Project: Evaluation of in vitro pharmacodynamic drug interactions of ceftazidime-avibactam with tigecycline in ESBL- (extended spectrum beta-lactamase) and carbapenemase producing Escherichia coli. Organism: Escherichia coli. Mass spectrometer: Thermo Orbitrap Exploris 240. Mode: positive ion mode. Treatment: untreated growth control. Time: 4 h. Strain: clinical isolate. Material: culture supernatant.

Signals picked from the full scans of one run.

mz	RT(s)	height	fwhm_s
219.0973	668	1.2e6	6
324.1185	668	9.7e5	9
320.1429	668	8.9e5	10
543.2401	668	8.5e5	12
423.2597	668	7.2e5	8
529.3336	668	6.6e5	11
231.0973	668	6.3e5	14
412.1711	669	5.4e6	6
190.1184	670	3.3e6	6
389.2390	670	1.6e6	7
354.1769	670	8.3e5	6
173.0918	670	7.7e5	8
390.2113	671	1.9e6	9
603.3337	671	1.8e6	16
566.7733	671	5.2e5	17
242.1860	672	1.9e6	10
260.2037	672	1.0e6	8
282.1786	672	6.8e5	7
519.3857	672	6.0e5	6
473.2824	672	5.8e5	9
120.0806	673	1.6e6	31
288.2108	673	1.5e6	8
274.2123	674	2.3e6	9
375.2233	675	3.6e6	8
289.1999	675	3.1e6	8
575.3977	675	8.2e5	5
70.0650	676	4.3e6	18
150.0581	676	4.0e6	11
72.0806	676	3.8e6	46
690.4019	676	8.8e5	8
207.0973	676	6.4e5	6
118.0861	677	5.5e6	20
90.0548	677	3.8e6	20
376.1710	677	3.6e6	7
201.0868	677	2.9e6	6
317.2179	677	2.2e6	7
387.1871	677	1.6e6	11
369.2492	677	6.1e5	8
625.3405	678	5.5e6	9
313.1741	678	2.9e6	8
604.2816	678	1.2e6	7
260.1603	678	1.1e6	6
225.1231	678	8.0e5	9
342.1768	679	3.9e6	8
388.1824	679	8.9e5	12
665.3606	679	7.3e5	8
410.1643	679	6.0e5	7
334.1795	680	2.4e6	9
584.3394	680	1.5e6	9
321.1918	680	1.2e6	12
240.0977	680	9.1e5	6
223.0745	680	5.6e5	6
375.2058	680	2.4e6	11
601.3407	680	1.9e6	7
667.3512	680	8.3e5	8
746.3818	681	1.4e6	8
641.3759	681	1.4e6	12
375.2347	681	1.1e6	7
150.0581	682	3.6e6	6
156.1493	682	7.0e5	11
472.2034	682	6.5e5	9
558.3238	683	2.8e6	7
255.1338	683	5.8e5	8
277.1268	683	5.6e5	13
218.1133	684	1.9e6	6
486.2917	684	1.8e6	9
440.2374	684	1.1e6	19
417.2451	684	6.9e5	15
148.0603	685	4.1e6	9
241.0793	685	1.7e6	6
260.2045	685	1.1e6	4
501.2297	685	6.0e5	13
451.2295	685	5.9e5	10
104.0705	686	2.6e6	16
320.1448	686	7.8e5	8
408.2219	686	7.0e5	9
156.0766	686	6.8e5	12
476.2821	687	5.6e6	8
312.1664	687	7.6e5	8
403.2296	688	4.9e6	6
356.1925	688	1.1e6	10
278.1528	688	1.0e6	8
256.1422	688	6.0e5	7
129.1021	690	8.5e5	5
402.2455	690	7.0e5	12
485.2348	691	2.2e6	10
376.1710	691	9.1e5	7
517.2246	691	7.8e5	9
600.2614	691	5.9e5	9
558.2508	691	5.3e5	11
260.2107	691	5.3e5	12
120.0653	692	1.5e6	212
472.2143	692	1.3e6	6
440.1660	692	1.1e6	6
373.2442	692	8.5e5	8
643.3515	692	7.5e5	7
296.1093	692	7.3e5	7
150.0581	692	3.6e6	14
261.1937	692	3.5e6	9
282.1784	692	2.5e6	7
542.2561	692	2.1e6	12
602.3246	692	1.3e6	9
86.0947	692	1.0e6	9
564.2380	692	7.6e5	11
632.3350	692	7.1e5	7
253.0853	692	5.9e5	7
84.0806	692	5.7e5	9
259.1290	692	5.6e5	8
133.0605	692	5.2e5	5
519.3857	693	6.0e6	6
242.1861	693	4.8e6	11
541.3676	693	1.2e6	5
129.1021	693	9.1e5	7
65.0496	693	8.1e5	9
147.1127	694	1.2e6	13
86.0963	695	5.5e6	56
597.3344	695	5.1e6	9
90.0548	695	3.2e6	17
554.3036	695	1.7e6	9
357.2493	695	1.5e6	14
118.0861	696	4.8e6	5
294.1669	696	1.5e6	13
379.2084	696	1.1e6	8
416.2611	696	6.9e5	8
604.2815	696	6.8e5	6
810.3611	697	2.6e6	11
472.2871	697	6.5e5	19
120.0806	698	1.5e6	381
630.2715	698	1.0e6	6
248.1240	698	9.8e5	6
205.0817	699	2.3e6	6
375.2235	700	5.2e6	7
271.0897	700	5.0e6	7
150.0581	700	3.7e6	13
497.2083	700	2.5e6	5
250.1052	700	1.4e6	6
287.0637	700	1.0e6	6
74.0599	700	9.1e5	7
74.0586	700	7.0e5	6
519.1903	700	5.5e5	6
352.0627	700	5.3e5	7
504.2769	701	3.3e6	8
417.2452	701	2.8e6	9
213.0868	701	5.2e5	7
249.1449	702	2.7e6	7
497.2824	702	2.1e6	8
102.0548	702	5.2e5	90
118.0861	703	5.4e6	13
184.0731	703	1.8e6	15
350.1554	703	1.1e6	6
189.0868	703	7.0e5	9
189.1344	703	6.8e5	6
257.1606	703	1.0e6	7
346.2210	703	8.1e5	7
362.1554	704	2.0e6	12
573.2506	704	9.2e5	11
361.2078	704	5.3e5	7
295.0955	705	2.7e6	6
331.2336	705	2.0e6	8
376.1711	705	1.1e6	6
553.2904	705	1.1e6	10
294.7073	705	5.8e5	7
444.2812	705	5.5e5	9
157.0799	706	3.2e6	4
373.1714	706	6.3e5	7
544.3195	706	5.3e5	9
471.2919	707	1.8e6	8
416.1594	708	2.2e6	7
106.0497	708	5.5e5	44
156.0817	709	1.2e6	11
203.1388	709	1.1e6	12
88.0391	709	6.4e5	6
441.2088	709	5.3e5	9
134.0446	710	2.0e6	7
138.0580	710	6.0e5	7
460.2510	710	6.0e5	8
634.3183	710	5.5e5	13
474.2916	711	5.7e5	10
526.2976	713	8.2e5	11
294.1669	714	4.2e6	13
375.2345	714	1.1e6	16
163.0710	714	5.5e5	7
275.1842	715	1.9e6	9
70.0638	715	9.9e5	9
280.1488	715	6.9e5	8
217.0817	715	5.9e5	7
157.0736	715	2.4e6	13
254.1267	715	8.8e5	8
95.0602	715	6.5e5	12
448.1821	715	5.8e5	9
205.0817	716	4.2e6	6
235.1187	716	4.1e6	10
72.0805	716	2.8e6	4
274.1772	716	1.0e6	11
111.0745	716	1.0e6	11
274.1792	716	7.9e5	8
115.0879	716	7.6e5	10
187.0711	716	7.1e5	7
170.0445	716	6.5e5	6
178.0585	716	6.5e5	15
